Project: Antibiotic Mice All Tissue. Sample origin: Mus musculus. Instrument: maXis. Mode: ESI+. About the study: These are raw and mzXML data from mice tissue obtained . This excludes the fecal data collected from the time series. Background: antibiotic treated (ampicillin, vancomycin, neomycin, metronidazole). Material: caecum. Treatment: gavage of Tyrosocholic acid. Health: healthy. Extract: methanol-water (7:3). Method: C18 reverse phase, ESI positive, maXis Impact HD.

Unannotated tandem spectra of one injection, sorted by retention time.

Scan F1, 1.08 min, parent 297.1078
- +++ [above 40% of base peak]: 166.071
- ++ [10-40%]: 86.093, 119.049, 136.075, 149.043, 162.057, 167.058
- + [below 10%]: 95.050, 105.071, 110.073, 123.044, 128.062, 129.098, 153.037, 156.084, 168.063, 188.074, 206.044

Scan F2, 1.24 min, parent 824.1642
- +++ [above 40% of base peak]: 622.031
- ++ [10-40%]: 203.139, 624.035
- + [below 10%]: 128.051, 132.098, 133.108, 145.043, 157.132, 173.090, 182.074, 203.038, 204.101, 207.090, 220.108, 412.135, 424.077, 623.023, 781.158

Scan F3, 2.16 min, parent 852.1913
- +++ [above 40% of base peak]: 231.167
- ++ [10-40%]: 116.071, 229.152, 232.175, 622.025
- + [below 10%]: 86.098, 104.041, 139.058, 185.162, 204.091, 223.093, 231.047, 326.170, 366.137, 512.125, 514.151, 623.025, 762.229

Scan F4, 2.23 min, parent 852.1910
- +++ [above 40% of base peak]: 231.169, 622.028
- ++ [10-40%]: 204.089, 229.154
- + [below 10%]: 86.098, 116.071, 118.089, 138.062, 168.064, 232.169, 233.181, 235.109, 274.090, 623.038

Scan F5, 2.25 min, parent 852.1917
- +++ [above 40% of base peak]: 231.169, 622.030
- ++ [10-40%]: 204.089, 229.154, 232.173
- + [below 10%]: 86.098, 116.067, 230.155, 233.145, 292.099, 623.034, 624.034

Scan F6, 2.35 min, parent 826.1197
- +++ [above 40% of base peak]: 188.069, 622.027
- ++ [10-40%]: 205.096, 623.031
- + [below 10%]: 189.073

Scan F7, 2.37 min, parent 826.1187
- +++ [above 40% of base peak]: 188.070, 622.029
- ++ [10-40%]: 205.096, 623.032
- + [below 10%]: 189.073, 206.097

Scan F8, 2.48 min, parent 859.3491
- +++ [above 40% of base peak]: 163.062, 204.086, 366.141, 704.349
- ++ [10-40%]: 145.048, 168.065, 173.092, 186.083, 205.090, 274.092, 325.110, 454.221, 528.195, 532.252, 705.344
- + [below 10%]: 138.051, 706.353, 852.300

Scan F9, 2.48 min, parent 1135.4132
- +++ [above 40% of base peak]: 274.091, 292.101, 366.136, 657.236
- ++ [10-40%]: 204.083, 275.100, 293.101, 367.146, 454.156, 658.237
- + [below 10%]: 126.058, 205.089, 256.083, 292.056, 294.105, 368.133, 528.196, 657.158

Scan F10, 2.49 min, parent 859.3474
- +++ [above 40% of base peak]: 163.060, 204.087, 366.140, 704.347
- ++ [10-40%]: 164.063, 173.092, 325.112, 528.196, 705.347
- + [below 10%]: 145.049, 168.067, 186.075, 274.086, 274.140, 367.140, 454.210, 532.264, 535.255

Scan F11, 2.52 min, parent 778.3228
- +++ [above 40% of base peak]: 204.085
- ++ [10-40%]: 138.051, 163.059, 173.089, 274.138, 366.138, 501.258, 532.258, 704.344, 705.345
- + [below 10%]: 145.047, 164.062, 186.073, 205.091, 325.104, 367.138, 431.213, 528.195

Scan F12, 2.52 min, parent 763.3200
- +++ [above 40% of base peak]: 204.086
- ++ [10-40%]: 163.059, 168.064, 173.094, 205.089, 295.101, 366.139, 501.267, 704.346, 705.354, 760.416, 761.434
- + [below 10%]: 138.054, 145.050, 274.137, 454.214, 528.198, 704.293

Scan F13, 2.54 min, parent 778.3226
- +++ [above 40% of base peak]: 163.060, 204.086, 704.345
- ++ [10-40%]: 168.064, 173.092, 186.073, 205.091, 366.137, 501.262, 705.347
- + [below 10%]: 127.039, 145.047, 431.217, 454.714, 528.189, 532.263, 533.265, 706.351

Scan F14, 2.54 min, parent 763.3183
- +++ [above 40% of base peak]: 204.086
- ++ [10-40%]: 138.055, 163.058, 168.065, 173.091, 205.089, 366.134, 532.263, 704.342, 705.352
- + [below 10%]: 126.053, 145.049, 164.065, 186.075, 274.141, 295.101, 325.123, 501.269

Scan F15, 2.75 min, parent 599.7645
- +++ [above 40% of base peak]: 136.075, 348.118
- ++ [10-40%]: 175.071, 203.065, 235.143, 263.138, 366.129, 465.190
- + [below 10%]: 116.069, 163.064, 217.081, 223.103, 310.172, 320.119, 367.135, 437.200, 447.187, 597.275

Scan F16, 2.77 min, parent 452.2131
- +++ [above 40% of base peak]: 136.076
- ++ [10-40%]: 129.104, 137.080, 173.056, 175.071, 175.118, 223.107, 235.143, 390.244
- + [below 10%]: 110.070, 119.048, 127.050, 130.051, 185.055, 203.068, 217.081, 302.092, 348.117

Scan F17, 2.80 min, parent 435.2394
- +++ [above 40% of base peak]: 203.102, 231.097
- ++ [10-40%]: 110.073, 140.072, 147.114, 158.085, 159.075, 183.149, 185.093, 187.070, 227.100, 244.166, 325.187, 341.180, 358.209, 396.219
- + [below 10%]: 204.105, 213.083

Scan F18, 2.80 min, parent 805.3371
- +++ [above 40% of base peak]: 129.102, 244.127, 433.176, 805.334
- ++ [10-40%]: 204.085, 213.084, 226.119, 355.160, 373.183, 585.264
- + [below 10%]: 127.042, 130.105, 221.097, 374.180, 434.177, 470.233, 471.226, 561.281

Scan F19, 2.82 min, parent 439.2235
- +++ [above 40% of base peak]: 110.072, 143.117, 215.137
- ++ [10-40%]: 156.077, 171.111, 199.106, 216.141, 221.101, 227.100, 267.105, 334.185, 352.196, 354.170, 356.143, 378.134, 396.149, 424.145
- + [below 10%]: 249.096

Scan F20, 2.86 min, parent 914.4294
- +++ [above 40% of base peak]: 686.288, 914.436
- ++ [10-40%]: 229.151, 471.196, 582.226, 599.254, 651.249, 652.232, 668.275, 669.258, 687.288, 897.403
- + [below 10%]: 243.108, 316.184, 565.206, 635.214, 641.262, 670.257

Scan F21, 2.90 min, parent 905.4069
- +++ [above 40% of base peak]: 905.406
- ++ [10-40%]: 343.205
- + [below 10%]: 204.085, 204.115, 214.087, 262.120, 272.129, 272.178, 285.117, 296.098, 344.223, 380.137, 404.095, 444.245, 549.266, 587.269, 648.296, 903.525

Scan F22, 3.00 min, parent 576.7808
- +++ [above 40% of base peak]: 120.080, 176.106, 221.126
- ++ [10-40%]: 86.100, 129.101, 185.127, 187.103, 204.135, 213.117, 231.115, 243.134, 244.162, 249.119, 356.143, 443.233, 444.199, 573.333, 574.321

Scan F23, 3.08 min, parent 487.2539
- +++ [above 40% of base peak]: 215.139
- ++ [10-40%]: 86.097, 110.070, 120.082, 175.117, 185.092, 187.106, 205.095, 213.085, 243.130, 255.142, 256.126, 258.108, 259.090, 272.123, 284.160, 311.138, 373.198

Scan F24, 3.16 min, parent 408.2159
- +++ [above 40% of base peak]: 110.072, 136.076, 143.117, 175.120, 185.128, 258.108, 286.137, 300.155, 323.197
- ++ [10-40%]: 86.098, 120.078, 129.102, 157.132, 171.112, 212.102, 357.173, 369.228, 371.189

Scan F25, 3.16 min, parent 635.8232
- +++ [above 40% of base peak]: 147.113, 186.086, 260.196, 375.221, 585.362
- ++ [10-40%]: 130.084, 169.060, 235.106, 243.108, 261.199, 295.102, 326.171, 340.120, 357.150, 437.135, 471.196, 586.370, 635.822

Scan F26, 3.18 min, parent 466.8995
- +++ [above 40% of base peak]: 229.154
- ++ [10-40%]: 110.071, 129.102, 161.092, 189.086, 230.156
- + [below 10%]: 116.070, 143.078, 171.075, 173.131, 183.148, 187.110, 217.080, 242.181, 244.161, 254.149, 357.248, 367.131

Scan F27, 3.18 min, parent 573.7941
- +++ [above 40% of base peak]: 129.100, 146.063, 147.114, 258.141, 275.173, 573.797
- ++ [10-40%]: 104.054, 130.085, 157.097, 174.056, 201.122, 226.116, 229.152, 240.129, 244.123, 257.161, 259.147, 308.159

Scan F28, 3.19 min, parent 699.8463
- +++ [above 40% of base peak]: 229.153
- ++ [10-40%]: 129.101, 230.154, 699.850
- + [below 10%]: 189.083, 229.119, 347.121, 357.245

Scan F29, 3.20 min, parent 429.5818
- +++ [above 40% of base peak]: 229.153
- ++ [10-40%]: 130.086, 173.128, 183.148, 201.122, 215.137, 230.157
- + [below 10%]: 86.097, 110.074, 129.104, 147.076, 147.114, 181.096, 187.105, 260.196, 277.141, 357.250, 409.207

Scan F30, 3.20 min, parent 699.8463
- +++ [above 40% of base peak]: 229.153
- ++ [10-40%]: 129.102, 699.853
- + [below 10%]: 203.102, 230.155, 357.248
